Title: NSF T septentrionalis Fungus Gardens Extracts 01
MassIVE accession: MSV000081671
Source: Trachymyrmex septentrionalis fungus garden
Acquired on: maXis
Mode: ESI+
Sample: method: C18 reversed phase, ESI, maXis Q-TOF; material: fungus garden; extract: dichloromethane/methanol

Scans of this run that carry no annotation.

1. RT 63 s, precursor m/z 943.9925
348.040; 9 | 485.000; 11 | 519.036; 7 | 537.058; 9 | 557.964; 8 | 616.329; 9 | 631.403; 10 | 637.762; 8 | 671.431; 9 | 676.490; 6 | 712.412; 7 | 720.642; 8 | 762.955; 9 | 943.991; 100

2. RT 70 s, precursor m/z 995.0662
588.011; 8 | 637.340; 6 | 643.818; 12 | 700.896; 9 | 701.898; 10 | 726.915; 7 | 790.026; 7 | 855.373; 8 | 922.002; 100 | 922.906; 8 | 923.028; 23 | 923.315; 8 | 924.027; 7 | 978.964; 10

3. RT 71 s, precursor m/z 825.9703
378.003; 10 | 386.952; 12 | 408.958; 20 | 442.918; 12 | 513.935; 12 | 586.902; 14 | 603.143; 10 | 616.957; 12 | 629.372; 13 | 693.959; 12 | 723.903; 12 | 774.069; 13 | 822.011; 15 | 825.973; 100

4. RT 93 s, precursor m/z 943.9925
243.088; 5 | 333.020; 8 | 335.295; 7 | 459.030; 10 | 565.036; 6 | 611.813; 5 | 616.892; 9 | 637.925; 8 | 770.745; 6 | 781.837; 6 | 815.043; 6 | 930.783; 5 | 940.354; 7 | 943.990; 100

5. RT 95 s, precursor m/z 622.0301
207.988; 11 | 232.918; 9 | 250.006; 8 | 282.039; 11 | 289.021; 7 | 373.967; 8 | 379.453; 8 | 382.116; 8 | 401.035; 9 | 455.063; 11 | 540.000; 11 | 541.001; 9 | 558.032; 8 | 622.026; 100

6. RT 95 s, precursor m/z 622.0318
231.896; 8 | 288.955; 8 | 313.060; 11 | 331.951; 9 | 353.951; 9 | 369.953; 7 | 375.886; 9 | 383.470; 12 | 409.131; 7 | 413.977; 10 | 445.816; 14 | 464.796; 9 | 540.007; 14 | 622.026; 100

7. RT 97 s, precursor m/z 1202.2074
201.072; 13 | 279.047; 11 | 281.209; 54 | 356.119; 15 | 505.213; 12 | 589.997; 20 | 719.874; 16 | 727.118; 13 | 748.002; 12 | 822.600; 13 | 863.959; 17 | 873.363; 16 | 913.010; 15 | 943.988; 100

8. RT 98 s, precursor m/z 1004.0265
285.168; 9 | 317.081; 10 | 537.913; 14 | 591.055; 12 | 619.048; 11 | 629.975; 18 | 636.901; 13 | 659.869; 10 | 695.420; 10 | 817.158; 9 | 828.635; 8 | 922.010; 16 | 943.990; 100 | 944.966; 10

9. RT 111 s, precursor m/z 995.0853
533.518; 11 | 565.146; 8 | 593.733; 9 | 609.009; 9 | 639.127; 9 | 649.000; 12 | 668.878; 9 | 679.383; 14 | 749.383; 8 | 838.264; 9 | 912.095; 8 | 922.014; 100 | 923.015; 23 | 924.034; 9

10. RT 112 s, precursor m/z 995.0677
361.018; 9 | 378.958; 13 | 589.950; 12 | 669.882; 14 | 679.293; 10 | 712.749; 14 | 737.010; 13 | 739.596; 9 | 794.494; 8 | 813.396; 9 | 814.863; 15 | 846.845; 11 | 922.018; 100 | 923.012; 30

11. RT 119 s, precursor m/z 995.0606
291.127; 11 | 345.199; 10 | 375.824; 12 | 501.067; 9 | 515.975; 8 | 655.048; 11 | 666.589; 6 | 671.499; 7 | 694.303; 7 | 715.970; 8 | 745.712; 6 | 922.006; 100 | 923.017; 43 | 946.126; 7

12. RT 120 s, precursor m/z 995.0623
238.045; 14 | 366.125; 24 | 421.405; 18 | 522.685; 12 | 531.525; 13 | 648.067; 13 | 673.120; 17 | 706.950; 13 | 772.888; 13 | 800.815; 14 | 811.106; 16 | 922.001; 100 | 923.000; 16 | 923.066; 17

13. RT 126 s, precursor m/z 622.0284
224.134; 9 | 284.935; 10 | 292.908; 9 | 333.949; 9 | 341.000; 10 | 367.249; 14 | 464.004; 9 | 477.981; 17 | 482.992; 11 | 514.861; 17 | 515.198; 12 | 540.005; 22 | 558.038; 13 | 622.025; 100

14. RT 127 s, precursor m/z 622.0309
223.136; 9 | 239.093; 6 | 367.172; 6 | 367.256; 10 | 377.415; 9 | 393.803; 6 | 393.969; 7 | 464.566; 6 | 475.986; 8 | 495.194; 6 | 540.006; 16 | 541.002; 10 | 558.010; 13 | 622.026; 100

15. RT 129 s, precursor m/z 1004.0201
362.079; 18 | 391.179; 14 | 407.488; 21 | 586.555; 13 | 594.187; 14 | 596.092; 18 | 675.917; 13 | 677.179; 21 | 693.897; 16 | 750.966; 20 | 764.221; 21 | 922.041; 18 | 943.995; 100 | 944.995; 15

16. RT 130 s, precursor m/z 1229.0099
257.141; 71 | 283.155; 74 | 384.039; 78 | 511.172; 55 | 745.699; 52 | 752.502; 52 | 759.851; 78 | 827.949; 62 | 845.029; 67 | 943.980; 93 | 964.704; 50 | 976.975; 100 | 981.397; 50 | 1059.839; 56

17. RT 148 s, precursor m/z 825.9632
283.079; 14 | 301.057; 16 | 335.128; 16 | 457.068; 20 | 473.186; 17 | 510.767; 15 | 516.458; 15 | 578.832; 19 | 642.026; 15 | 662.227; 16 | 744.727; 22 | 748.703; 19 | 822.036; 15 | 825.966; 100

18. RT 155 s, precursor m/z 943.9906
267.210; 14 | 327.186; 13 | 498.495; 14 | 514.953; 25 | 581.065; 12 | 618.979; 20 | 621.572; 13 | 641.113; 14 | 658.985; 12 | 713.075; 13 | 728.013; 12 | 795.963; 16 | 847.212; 21 | 943.994; 100

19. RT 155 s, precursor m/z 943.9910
325.176; 12 | 341.163; 13 | 342.095; 12 | 487.225; 11 | 507.135; 13 | 529.990; 13 | 541.021; 15 | 561.742; 14 | 582.049; 11 | 588.975; 16 | 679.573; 14 | 688.550; 18 | 724.108; 11 | 943.990; 100

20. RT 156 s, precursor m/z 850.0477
235.096; 7 | 430.008; 4 | 432.150; 6 | 531.530; 6 | 595.032; 6 | 595.917; 5 | 633.953; 4 | 649.897; 5 | 756.873; 5 | 766.191; 4 | 781.072; 6 | 807.999; 100 | 808.999; 20 | 810.000; 10

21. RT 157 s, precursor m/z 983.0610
233.915; 9 | 278.130; 9 | 287.126; 9 | 323.054; 10 | 477.077; 10 | 587.551; 9 | 599.201; 10 | 641.959; 13 | 669.517; 11 | 756.506; 10 | 815.054; 10 | 922.002; 100 | 922.997; 15 | 945.977; 9

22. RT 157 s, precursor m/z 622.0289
217.015; 9 | 337.034; 18 | 341.070; 10 | 343.175; 11 | 347.205; 11 | 415.971; 11 | 423.073; 8 | 456.983; 9 | 478.006; 8 | 513.051; 8 | 540.006; 18 | 542.012; 8 | 547.047; 13 | 622.029; 100

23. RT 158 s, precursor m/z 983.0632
265.099; 10 | 338.875; 11 | 463.995; 13 | 503.197; 9 | 642.148; 9 | 691.955; 10 | 704.636; 11 | 772.005; 11 | 773.037; 9 | 791.138; 9 | 804.645; 13 | 922.012; 100 | 923.008; 20 | 924.012; 13

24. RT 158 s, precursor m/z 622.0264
329.961; 8 | 343.171; 18 | 359.163; 7 | 363.153; 12 | 372.957; 7 | 379.952; 7 | 379.986; 8 | 419.099; 9 | 447.103; 7 | 473.514; 7 | 540.007; 10 | 558.022; 13 | 573.974; 9 | 622.027; 100

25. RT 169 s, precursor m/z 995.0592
307.110; 15 | 462.855; 13 | 494.981; 11 | 508.011; 12 | 519.969; 14 | 580.071; 13 | 636.910; 14 | 662.041; 14 | 687.278; 14 | 721.201; 12 | 739.236; 13 | 750.164; 13 | 922.011; 100 | 923.006; 55

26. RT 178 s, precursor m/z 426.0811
199.068; 22 | 207.035; 19 | 219.949; 23 | 271.047; 58 | 323.130; 21 | 327.048; 23 | 328.062; 40 | 363.081; 22 | 372.051; 100 | 373.053; 34 | 379.165; 20 | 389.979; 24 | 390.056; 93 | 391.058; 22

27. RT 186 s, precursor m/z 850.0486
297.176; 8 | 312.046; 12 | 327.172; 6 | 416.152; 7 | 420.112; 6 | 498.105; 12 | 504.100; 6 | 550.954; 6 | 592.076; 6 | 683.191; 6 | 695.977; 7 | 722.082; 7 | 808.001; 100 | 809.001; 25

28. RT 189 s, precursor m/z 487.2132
182.992; 10 | 193.117; 11 | 217.037; 11 | 222.994; 16 | 228.976; 9 | 254.049; 14 | 315.015; 15 | 316.064; 13 | 337.100; 14 | 355.189; 10 | 378.031; 13 | 385.088; 13 | 484.301; 12 | 487.212; 100

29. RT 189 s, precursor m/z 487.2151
211.251; 13 | 222.031; 9 | 241.110; 9 | 243.051; 7 | 285.092; 8 | 319.987; 8 | 329.106; 9 | 333.079; 12 | 348.996; 11 | 361.232; 8 | 364.070; 13 | 416.988; 8 | 485.273; 8 | 487.214; 100

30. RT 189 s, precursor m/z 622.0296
227.104; 14 | 232.143; 20 | 249.981; 14 | 272.055; 17 | 298.984; 14 | 307.033; 17 | 337.206; 19 | 373.966; 26 | 384.195; 14 | 539.180; 13 | 539.994; 19 | 558.010; 16 | 603.083; 15 | 622.036; 100

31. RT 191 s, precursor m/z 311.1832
187.175; 7 | 191.104; 4 | 193.124; 10 | 207.154; 9 | 227.060; 7 | 229.235; 5 | 237.119; 13 | 245.071; 7 | 259.064; 8 | 259.094; 9 | 261.001; 10 | 295.152; 5 | 309.166; 7 | 311.182; 100

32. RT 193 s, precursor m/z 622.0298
207.086; 8 | 266.148; 7 | 286.182; 7 | 305.049; 8 | 332.953; 6 | 386.975; 8 | 393.957; 8 | 397.223; 7 | 406.131; 8 | 457.111; 7 | 473.236; 9 | 516.022; 7 | 540.005; 16 | 622.027; 100

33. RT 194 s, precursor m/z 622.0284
209.089; 10 | 213.122; 12 | 366.026; 11 | 370.229; 9 | 371.970; 13 | 374.142; 9 | 444.214; 11 | 493.097; 11 | 517.139; 13 | 540.003; 27 | 543.113; 11 | 558.011; 13 | 564.628; 11 | 622.027; 100

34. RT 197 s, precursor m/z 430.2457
190.057; 14 | 216.126; 100 | 217.038; 12 | 217.127; 16 | 235.073; 16 | 255.183; 21 | 285.097; 15 | 305.086; 18 | 312.956; 12 | 324.190; 16 | 328.964; 14 | 365.088; 14 | 372.797; 14 | 406.092; 13

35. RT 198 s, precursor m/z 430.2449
183.114; 15 | 195.101; 19 | 205.123; 15 | 216.124; 100 | 229.065; 14 | 241.094; 14 | 246.140; 16 | 247.097; 14 | 278.970; 16 | 299.196; 14 | 300.044; 15 | 323.045; 13 | 332.017; 13 | 372.984; 19

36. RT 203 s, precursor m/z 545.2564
275.055; 11 | 290.063; 12 | 300.062; 18 | 319.083; 12 | 323.118; 17 | 354.205; 13 | 364.039; 11 | 385.394; 20 | 427.067; 13 | 467.267; 16 | 469.063; 11 | 489.229; 15 | 502.222; 11 | 545.255; 100

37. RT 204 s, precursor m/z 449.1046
181.124; 7 | 187.077; 9 | 215.000; 8 | 269.107; 10 | 277.044; 7 | 287.053; 100 | 288.055; 40 | 289.061; 7 | 322.892; 7 | 337.201; 7 | 357.034; 8 | 387.122; 7 | 430.038; 7 | 447.191; 19

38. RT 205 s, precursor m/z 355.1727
187.110; 7 | 193.030; 7 | 203.053; 11 | 209.042; 4 | 222.109; 4 | 233.160; 7 | 234.040; 4 | 301.141; 5 | 303.966; 6 | 321.053; 6 | 321.174; 7 | 336.122; 4 | 353.216; 4 | 355.174; 100

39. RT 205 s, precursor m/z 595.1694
227.060; 11 | 229.043; 9 | 247.086; 7 | 287.054; 100 | 288.057; 12 | 331.232; 9 | 347.004; 7 | 364.028; 7 | 387.985; 9 | 396.047; 9 | 472.121; 7 | 484.021; 9 | 523.262; 8 | 561.250; 8

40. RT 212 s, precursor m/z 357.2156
176.112; 12 | 180.081; 14 | 201.135; 11 | 202.109; 14 | 215.036; 11 | 216.122; 100 | 217.126; 22 | 227.135; 11 | 263.163; 12 | 272.927; 13 | 279.021; 15 | 280.127; 18 | 341.236; 13 | 355.219; 12

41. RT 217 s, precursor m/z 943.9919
223.057; 15 | 350.165; 16 | 394.259; 16 | 397.224; 17 | 517.105; 15 | 525.255; 14 | 534.639; 17 | 537.017; 25 | 550.853; 16 | 612.032; 16 | 703.530; 21 | 735.082; 18 | 913.715; 17 | 944.005; 100

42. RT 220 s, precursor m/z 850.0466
178.121; 8 | 417.096; 7 | 455.120; 8 | 521.546; 10 | 563.977; 9 | 566.007; 9 | 638.094; 12 | 664.012; 9 | 671.064; 9 | 675.979; 11 | 739.254; 8 | 807.999; 100 | 808.996; 47 | 809.275; 8

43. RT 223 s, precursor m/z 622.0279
207.136; 9 | 250.927; 10 | 305.178; 10 | 332.339; 11 | 384.414; 10 | 384.964; 10 | 389.224; 10 | 404.048; 10 | 439.180; 11 | 446.181; 12 | 477.993; 11 | 539.013; 11 | 540.020; 15 | 622.028; 100

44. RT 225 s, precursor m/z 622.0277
289.171; 9 | 307.686; 8 | 370.118; 9 | 431.049; 10 | 461.082; 9 | 468.142; 9 | 477.982; 18 | 512.749; 8 | 518.619; 8 | 540.009; 22 | 546.066; 8 | 596.035; 8 | 619.325; 13 | 622.026; 100

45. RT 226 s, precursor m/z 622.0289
179.154; 10 | 267.095; 8 | 343.200; 9 | 355.126; 9 | 383.274; 8 | 384.090; 8 | 420.060; 8 | 433.056; 8 | 434.037; 8 | 467.157; 8 | 469.116; 8 | 558.021; 9 | 620.268; 11 | 622.028; 100

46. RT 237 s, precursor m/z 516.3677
203.140; 29 | 213.166; 19 | 275.155; 22 | 275.202; 19 | 283.202; 19 | 291.136; 22 | 294.136; 19 | 320.663; 23 | 421.005; 19 | 422.241; 26 | 427.283; 18 | 485.351; 20 | 498.102; 19 | 516.372; 100

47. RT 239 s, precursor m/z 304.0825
198.054; 22 | 199.074; 10 | 203.131; 11 | 216.065; 21 | 226.051; 46 | 244.064; 40 | 254.044; 100 | 255.047; 16 | 259.011; 11 | 272.048; 15 | 273.065; 10 | 286.067; 11 | 302.096; 11 | 304.086; 20

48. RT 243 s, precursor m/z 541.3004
189.095; 17 | 207.018; 15 | 235.065; 20 | 248.098; 17 | 258.029; 24 | 280.160; 16 | 298.026; 22 | 317.133; 16 | 339.121; 17 | 375.131; 18 | 382.111; 24 | 426.933; 17 | 539.274; 20 | 541.301; 100

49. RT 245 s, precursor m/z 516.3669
185.134; 4 | 201.125; 4 | 241.158; 6 | 272.196; 4 | 313.143; 4 | 320.071; 4 | 351.211; 4 | 430.294; 8 | 452.318; 10 | 472.231; 4 | 484.345; 6 | 499.273; 5 | 500.272; 4 | 516.369; 100

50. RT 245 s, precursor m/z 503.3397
173.131; 62 | 185.161; 69 | 201.166; 78 | 211.150; 56 | 215.104; 100 | 265.089; 56 | 299.140; 63 | 309.186; 57 | 322.961; 57 | 358.210; 67 | 379.101; 59 | 405.315; 56 | 470.326; 59 | 482.285; 59

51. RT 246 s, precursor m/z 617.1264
262.059; 17 | 295.098; 17 | 297.070; 17 | 308.079; 17 | 309.033; 44 | 317.041; 22 | 325.073; 25 | 331.074; 54 | 337.214; 17 | 346.124; 19 | 355.095; 19 | 381.145; 23 | 526.141; 18 | 617.121; 100

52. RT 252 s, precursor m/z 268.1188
193.081; 19 | 198.107; 12 | 208.099; 100 | 245.081; 10

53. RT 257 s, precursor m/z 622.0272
233.156; 11 | 251.123; 11 | 309.977; 11 | 359.180; 11 | 386.982; 10 | 410.254; 11 | 446.119; 13 | 455.992; 11 | 478.018; 11 | 481.274; 12 | 501.129; 12 | 525.719; 11 | 540.012; 21 | 622.025; 100

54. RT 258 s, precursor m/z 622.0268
185.137; 12 | 257.099; 13 | 285.953; 12 | 325.161; 11 | 336.113; 12 | 359.289; 13 | 363.011; 14 | 447.095; 12 | 456.012; 12 | 515.127; 12 | 529.276; 12 | 540.008; 15 | 601.321; 12 | 622.029; 100

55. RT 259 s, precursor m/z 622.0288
230.070; 13 | 260.065; 9 | 271.093; 8 | 293.187; 11 | 303.050; 10 | 341.120; 10 | 363.277; 10 | 381.018; 12 | 412.048; 11 | 540.005; 13 | 541.023; 9 | 601.253; 9 | 619.358; 9 | 622.031; 100

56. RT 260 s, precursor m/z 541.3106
179.114; 8 | 203.139; 5 | 214.067; 5 | 225.162; 6 | 231.025; 6 | 300.061; 6 | 350.981; 5 | 369.120; 5 | 377.207; 8 | 395.100; 6 | 395.218; 5 | 415.137; 6 | 525.279; 6 | 541.310; 100

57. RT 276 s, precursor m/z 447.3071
178.101; 73 | 182.123; 100 | 201.172; 72 | 207.176; 57 | 250.111; 64 | 260.057; 60 | 261.176; 70 | 267.269; 54 | 278.160; 59 | 287.060; 51 | 315.085; 60 | 327.165; 65 | 331.160; 51 | 339.158; 60

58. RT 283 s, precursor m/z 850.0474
177.089; 7 | 256.127; 7 | 349.196; 9 | 425.165; 12 | 441.092; 8 | 478.657; 11 | 488.009; 8 | 492.144; 8 | 522.225; 10 | 540.742; 7 | 573.304; 8 | 733.643; 9 | 808.003; 100 | 809.007; 13

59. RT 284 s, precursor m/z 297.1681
178.127; 14 | 181.103; 11 | 188.060; 12 | 195.150; 100 | 196.150; 20 | 199.144; 10 | 203.113; 9 | 228.130; 12 | 243.067; 10 | 267.003; 8 | 280.202; 9 | 282.317; 13 | 285.184; 11

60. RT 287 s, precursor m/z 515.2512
205.158; 30 | 213.992; 17 | 227.165; 16 | 231.161; 16 | 257.198; 16 | 311.197; 16 | 339.214; 100 | 346.655; 16 | 364.035; 18 | 407.666; 16 | 420.242; 18 | 454.945; 19 | 495.337; 17 | 513.286; 19
